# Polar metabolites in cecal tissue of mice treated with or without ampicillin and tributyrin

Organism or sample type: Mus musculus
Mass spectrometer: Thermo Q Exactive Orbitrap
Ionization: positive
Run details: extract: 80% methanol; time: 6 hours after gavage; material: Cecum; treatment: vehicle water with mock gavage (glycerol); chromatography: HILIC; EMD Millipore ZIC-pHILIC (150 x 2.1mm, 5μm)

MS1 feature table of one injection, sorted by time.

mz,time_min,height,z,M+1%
233.113,14.90,6.4e4,-,-
88.050,14.90,5.1e4,-,-
87.092,14.90,5.1e4,-,-
126.066,14.90,5.0e4,-,-
205.082,14.93,3.4e5,-,-
219.098,14.93,3.3e5,-,-
206.048,14.93,1.3e5,-,-
101.115,14.93,9.8e4,-,-
127.086,14.93,8.7e4,-,-
126.055,14.93,7.5e4,-,-
175.083,14.93,7.0e4,-,-
97.076,14.93,6.6e4,-,-
135.084,14.93,4.6e4,-,-
88.112,14.97,5.6e5,1,8
276.119,14.97,3.5e5,-,-
330.073,14.97,2.3e5,-,-
346.047,14.97,1.9e5,-,-
204.087,14.97,1.3e5,-,-
117.102,14.97,6.6e4,-,-
379.195,14.97,6.2e4,-,-
102.066,14.97,5.0e4,-,-
192.062,14.97,4.9e4,-,-
519.180,14.97,9.9e4,1,19
448.122,14.97,8.8e4,1,16
58.065,15.00,3.3e5,-,-
171.149,15.00,7.7e4,-,-
92.070,15.00,7.6e4,-,-
115.123,15.00,7.2e4,-,-
101.107,15.00,7.2e4,-,-
59.073,15.00,6.8e4,-,-
553.120,15.00,7.8e4,1,17
309.129,15.03,7.9e4,-,-
83.085,15.03,7.0e4,-,-
142.123,15.03,5.1e4,-,-
531.137,15.04,7.0e5,1,17
561.198,15.04,5.2e4,-,-
151.035,15.06,2.6e5,-,-
167.013,15.06,1.6e5,-,-
140.082,15.06,1.0e5,-,-
168.096,15.06,8.6e4,-,-
338.342,15.06,8.5e4,-,-
98.060,15.06,7.6e4,-,-
129.139,15.06,7.5e4,-,-
425.044,15.06,7.0e4,-,-
306.093,15.06,6.9e4,-,-
326.108,15.06,5.2e4,-,-
80.973,15.06,4.6e4,-,-
513.140,15.07,1.5e5,1,19
491.158,15.07,1.1e5,1,17
529.114,15.07,5.7e4,1,17
59.073,15.10,3.3e5,-,-
217.155,15.10,1.1e5,-,-
109.101,15.10,8.4e4,-,-
84.081,15.10,7.2e4,-,-
582.211,15.10,1.5e5,1,28
98.984,15.13,3.4e5,-,-
60.081,15.13,2.3e5,-,-
357.123,15.13,7.8e4,-,-
550.206,15.13,1.1e5,1,16
578.228,15.13,6.2e4,1,22
676.189,15.13,4.6e4,1,17
288.075,15.16,6.2e5,-,-
395.161,15.16,6.0e5,1,11
427.106,15.16,1.9e5,-,-
389.121,15.16,1.6e5,-,-
71.073,15.16,1.5e5,-,-
84.056,15.16,1.1e5,-,-
224.027,15.16,1.0e5,-,-
471.142,15.17,1.8e5,1,15
538.782,15.17,1.0e5,-,-
717.706,15.17,7.2e4,3,132
531.080,15.17,5.7e4,1,20
86.096,15.19,5.4e5,-,-
124.999,15.19,4.5e5,-,-
353.108,15.19,1.0e5,-,-
80.973,15.19,9.8e4,-,-
339.108,15.19,6.9e4,-,-
493.124,15.20,2.6e5,1,16
509.098,15.20,8.9e4,1,18
538.531,15.20,8.5e4,2,80
515.106,15.20,6.8e4,1,15
207.059,15.22,1.0e5,-,-
310.057,15.22,7.0e4,-,-
142.086,15.22,6.7e4,-,-
139.050,15.22,6.2e4,-,-
183.991,15.26,1.4e5,-,-
188.128,15.26,1.3e5,-,-
148.001,15.26,9.8e4,-,-
151.068,15.26,7.5e4,-,-
90.091,15.29,7.6e5,-,-
120.102,15.29,3.3e5,-,-
175.071,15.29,2.9e5,-,-
58.064,15.29,2.5e5,-,-
306.130,15.29,2.1e5,-,-
249.108,15.29,2.1e5,-,-
170.118,15.29,1.8e5,-,-
152.124,15.29,1.4e5,-,-
148.119,15.29,1.2e5,-,-
302.244,15.29,1.0e5,-,-
89.055,15.29,8.7e4,-,-
171.076,15.32,6.7e5,-,-
149.058,15.32,6.7e5,-,-
56.050,15.32,4.2e5,-,-
172.060,15.32,3.8e5,-,-
265.073,15.32,2.1e5,-,-
262.151,15.32,9.7e4,-,-
131.047,15.32,9.6e4,-,-
72.982,15.35,7.6e5,-,-
85.028,15.35,2.4e5,-,-
404.175,15.35,1.6e5,-,-
113.071,15.35,8.5e4,-,-
131.034,15.38,2.8e5,-,-
192.024,15.38,1.6e5,-,-
358.122,15.38,9.4e4,-,-
207.998,15.38,6.6e4,-,-
374.096,15.38,6.3e4,-,-
233.150,15.41,4.9e5,1,14
170.042,15.41,1.4e5,-,-
275.171,15.41,9.0e4,-,-
259.140,15.41,4.8e4,-,-
128.071,15.45,1.5e5,-,-
241.155,15.45,1.2e5,-,-
212.053,15.45,1.1e5,-,-
317.083,15.45,1.1e5,-,-
330.073,15.45,1.0e5,-,-
156.042,15.45,1.0e5,-,-
228.027,15.45,9.7e4,-,-
207.059,15.45,5.7e4,-,-
132.113,15.45,5.3e4,-,-
114.091,15.48,3.6e5,-,-
72.982,15.48,2.9e5,-,-
203.052,15.48,1.1e5,-,-
652.230,15.49,9.2e4,1,24
226.071,15.51,1.7e5,-,-
144.618,15.51,1.5e5,-,-
136.097,15.51,1.0e5,-,-
180.087,15.51,8.9e4,-,-
252.049,15.51,7.7e4,-,-
171.102,15.51,5.6e4,-,-
209.069,15.51,5.2e4,-,-
235.081,15.51,4.8e4,-,-
144.982,15.54,3.0e5,-,-
64.016,15.54,1.2e5,-,-
60.056,15.54,8.0e4,-,-
198.097,15.54,5.3e4,-,-
261.121,15.54,4.8e4,-,-
144.066,15.58,3.9e5,-,-
202.071,15.58,3.5e5,1,7
165.088,15.58,2.8e5,-,-
112.087,15.58,2.5e5,1,11
310.113,15.58,2.2e5,-,-
98.060,15.58,1.4e5,-,-
306.093,15.58,1.2e5,-,-
274.103,15.58,1.1e5,-,-
194.103,15.58,7.0e4,-,-
87.044,15.58,5.3e4,-,-
282.118,15.58,5.1e4,-,-
218.125,15.58,4.8e4,-,-
298.097,15.58,4.6e4,-,-
527.159,15.58,6.2e5,1,20
522.204,15.58,9.8e4,1,23
90.055,15.61,7.1e5,-,-
157.061,15.61,2.6e5,-,-
178.009,15.61,1.8e5,-,-
261.156,15.61,8.7e4,-,-
135.042,15.61,8.3e4,-,-
335.064,15.61,7.4e4,-,-
147.113,15.61,6.9e4,-,-
277.103,15.61,6.2e4,-,-
314.123,15.61,5.9e4,-,-
264.076,15.61,5.4e4,-,-
543.133,15.61,3.3e5,1,20
559.159,15.61,1.3e5,1,33
638.215,15.61,1.1e5,1,24
456.201,15.61,9.1e4,1,18
74.024,15.64,6.1e5,-,-
139.055,15.64,5.7e5,-,-
384.115,15.64,2.0e5,-,-
204.087,15.64,1.6e5,-,-
129.066,15.64,1.4e5,-,-
187.019,15.64,1.4e5,-,-
193.983,15.64,1.1e5,-,-
70.029,15.64,1.0e5,-,-
285.119,15.64,1.0e5,-,-
92.046,15.64,9.4e4,-,-
271.104,15.64,9.3e4,-,-
156.027,15.64,8.0e4,-,-
378.071,15.64,6.5e4,-,-
289.052,15.64,6.5e4,-,-
228.054,15.64,5.0e4,-,-
121.045,15.64,4.6e4,-,-
511.098,15.65,4.2e5,1,16
527.072,15.65,1.3e5,1,16
515.112,15.65,6.3e4,1,23
533.079,15.65,5.5e4,1,18
112.050,15.67,3.5e5,-,-
245.061,15.67,2.8e5,2,21
122.081,15.67,1.8e5,-,-
245.124,15.67,9.7e4,-,-
251.054,15.67,7.9e4,-,-
158.045,15.70,1.8e5,-,-
241.118,15.70,1.3e5,-,-
275.053,15.70,6.1e4,-,-
214.011,15.70,5.3e4,-,-
689.212,15.71,2.2e5,1,30
705.186,15.71,4.9e4,1,29
176.055,15.74,5.9e5,1,6
282.099,15.74,2.4e5,-,-
198.037,15.74,8.5e4,-,-
124.059,15.74,5.8e4,-,-
90.055,15.77,7.2e5,-,-
105.074,15.77,3.4e5,-,-
306.058,15.77,1.6e5,-,-
232.140,15.77,1.4e5,-,-
148.097,15.77,1.0e5,-,-
178.071,15.77,1.0e5,-,-
314.075,15.77,8.3e4,-,-
216.985,15.77,5.8e4,-,-
261.145,15.80,1.0e5,-,-
302.064,15.80,9.0e4,-,-
210.977,15.80,7.0e4,-,-
249.108,15.80,6.5e4,-,-
332.156,15.80,6.4e4,-,-
232.959,15.80,5.9e4,-,-
92.071,15.80,5.6e4,-,-
173.092,15.80,5.0e4,-,-
98.984,15.83,4.2e5,-,-
195.003,15.83,3.6e5,-,-
120.065,15.83,2.7e5,-,-
305.146,15.83,1.4e5,-,-
140.011,15.83,1.1e5,-,-
205.118,15.83,9.1e4,-,-
219.098,15.83,8.6e4,-,-
284.053,15.83,7.1e4,-,-
253.008,15.83,6.3e4,-,-
281.103,15.83,5.7e4,-,-
210.061,15.83,5.4e4,-,-
192.050,15.83,4.7e4,-,-
87.063,15.83,4.6e4,-,-
458.081,15.84,4.6e4,1,15
231.098,15.87,6.4e5,1,11
249.054,15.87,1.1e5,-,-
212.056,15.87,5.7e4,-,-
190.047,15.87,5.6e4,-,-
72.044,15.87,4.8e4,-,-
582.062,15.87,7.2e4,1,17
519.040,15.87,6.7e4,1,12
272.089,15.90,8.8e4,-,-
331.054,15.90,4.8e4,-,-
560.080,15.90,7.4e5,1,17
497.057,15.90,1.1e5,1,12
315.080,15.93,2.8e5,1,14
97.028,15.93,1.5e5,-,-
649.080,15.94,1.0e5,1,22
671.062,15.94,8.5e4,1,22
300.038,15.96,5.4e4,-,-
752.073,15.97,1.9e5,1,23
774.055,15.97,9.9e4,1,26
325.043,16.00,7.7e5,1,10
293.098,16.00,5.9e5,1,12
185.128,16.00,2.0e5,2,23
260.053,16.00,1.2e5,-,-
144.102,16.00,1.2e5,-,-
176.067,16.00,1.1e5,-,-
212.067,16.00,9.2e4,-,-
347.025,16.00,8.4e4,-,-
342.070,16.00,6.7e4,-,-
230.175,16.00,4.5e4,-,-
450.019,16.00,3.8e5,1,12
506.015,16.00,5.4e4,1,24
369.250,16.03,1.3e5,-,-
214.647,16.03,8.3e4,-,-
220.082,16.03,8.3e4,-,-
204.148,16.03,4.7e4,-,-
360.076,16.03,4.6e4,-,-
332.145,16.03,4.6e4,-,-
855.066,16.03,3.0e5,1,27
639.125,16.03,2.0e5,1,19
465.993,16.03,1.8e5,1,12
568.138,16.03,1.0e5,1,22
550.128,16.03,6.2e4,1,23
103.086,16.06,7.9e4,-,-
188.055,16.06,6.4e4,-,-
536.079,16.07,5.7e4,1,15
262.103,16.09,2.1e5,-,-
191.066,16.09,1.9e5,-,-
353.134,16.09,1.7e5,-,-
277.139,16.09,1.2e5,-,-
195.088,16.09,8.0e4,-,-
197.056,16.09,7.1e4,-,-
171.005,16.09,5.3e4,-,-
639.073,16.10,3.0e5,1,16
661.055,16.10,5.9e4,1,19
832.039,16.10,4.8e4,1,26
138.055,16.12,1.2e5,-,-
214.099,16.12,9.9e4,-,-
168.066,16.12,5.8e4,-,-
290.020,16.12,4.8e4,-,-
116.011,16.12,4.5e4,-,-
630.072,16.13,1.7e5,1,19
819.125,16.13,1.1e5,1,26
616.046,16.13,5.7e4,1,16
204.087,16.16,6.9e5,1,9
219.134,16.16,5.5e5,1,9
423.079,16.16,1.6e5,-,-
423.131,16.16,1.2e5,-,-
296.098,16.16,1.1e5,-,-
249.999,16.16,9.2e4,-,-
234.025,16.16,9.1e4,-,-
216.014,16.16,5.7e4,-,-
164.092,16.16,5.1e4,-,-
199.132,16.16,5.1e4,-,-
336.048,16.16,4.8e4,-,-
213.040,16.16,4.8e4,-,-
625.116,16.16,9.1e4,1,20
646.045,16.16,9.0e4,1,20
450.128,16.16,7.3e4,1,17
535.096,16.16,6.1e4,1,14
235.092,16.19,2.0e5,-,-
72.982,16.19,1.6e5,-,-
126.055,16.19,8.9e4,-,-
152.055,16.19,8.7e4,-,-
247.140,16.19,7.1e4,-,-
242.066,16.19,4.6e4,-,-
422.036,16.19,4.4e4,-,-
615.155,16.19,6.5e5,1,24
560.092,16.19,1.2e5,1,19
664.172,16.19,9.3e4,1,24
851.264,16.19,4.8e4,1,30
192.032,16.22,7.5e5,1,9
324.059,16.22,5.2e5,1,8
353.062,16.22,3.5e5,-,-
179.128,16.22,3.2e5,2,18
106.086,16.22,2.7e5,-,-
301.152,16.22,2.6e5,1,10
206.066,16.22,2.1e5,-,-
357.250,16.22,1.9e5,1,23
292.114,16.22,1.7e5,-,-
274.092,16.22,1.3e5,-,-
292.103,16.22,1.1e5,-,-
146.027,16.22,1.0e5,-,-
314.084,16.22,7.5e4,-,-
213.094,16.22,6.4e4,-,-
255.134,16.22,5.5e4,-,-
187.071,16.22,5.2e4,-,-
749.108,16.23,2.3e5,1,23
569.056,16.23,1.8e5,1,15
637.138,16.23,7.4e4,1,24
771.091,16.23,6.9e4,1,23
546.029,16.23,6.8e4,1,17
349.054,16.25,4.2e5,1,11
196.040,16.25,3.3e5,-,-
276.155,16.25,3.1e5,1,14
137.046,16.25,2.6e5,-,-
330.059,16.25,1.6e5,-,-
261.145,16.25,1.3e5,-,-
253.122,16.25,1.1e5,-,-
249.144,16.25,8.2e4,-,-
215.094,16.25,5.3e4,-,-
756.174,16.26,8.3e4,1,25
465.079,16.26,5.2e4,1,12
245.042,16.28,6.1e4,-,-
271.105,16.28,5.1e4,-,-
137.610,16.28,4.4e4,-,-
490.074,16.29,3.4e5,1,14
399.144,16.32,1.8e5,-,-
353.114,16.32,1.7e5,-,-
424.064,16.32,9.4e4,-,-
337.172,16.32,9.3e4,-,-
220.004,16.32,7.6e4,-,-
241.049,16.32,5.4e4,-,-
631.094,16.32,6.2e4,1,18
523.675,16.32,5.5e4,2,49
710.075,16.32,5.2e4,1,23
283.045,16.35,6.4e5,-,-
188.176,16.35,9.4e4,-,-
469.106,16.35,4.9e4,1,19
305.027,16.38,1.6e5,-,-
129.139,16.38,1.2e5,-,-
319.161,16.38,8.9e4,-,-
205.035,16.38,7.3e4,-,-
689.211,16.39,7.4e4,-,-
446.047,16.39,4.6e4,-,-
179.982,16.41,2.4e5,-,-
120.966,16.41,5.3e4,-,-
186.124,16.41,5.2e4,-,-
484.277,16.42,1.7e5,1,24
290.146,16.45,9.9e4,-,-
231.026,16.45,6.0e4,-,-
327.009,16.45,5.1e4,-,-
234.077,16.48,6.5e5,1,8
164.008,16.48,5.9e5,-,-
185.990,16.48,1.1e5,-,-
201.964,16.48,1.0e5,-,-
277.095,16.48,8.8e4,-,-
209.069,16.48,8.1e4,-,-
146.165,16.48,5.1e4,-,-
90.055,16.51,7.1e5,-,-
151.035,16.51,2.7e5,-,-
304.162,16.51,1.1e5,-,-
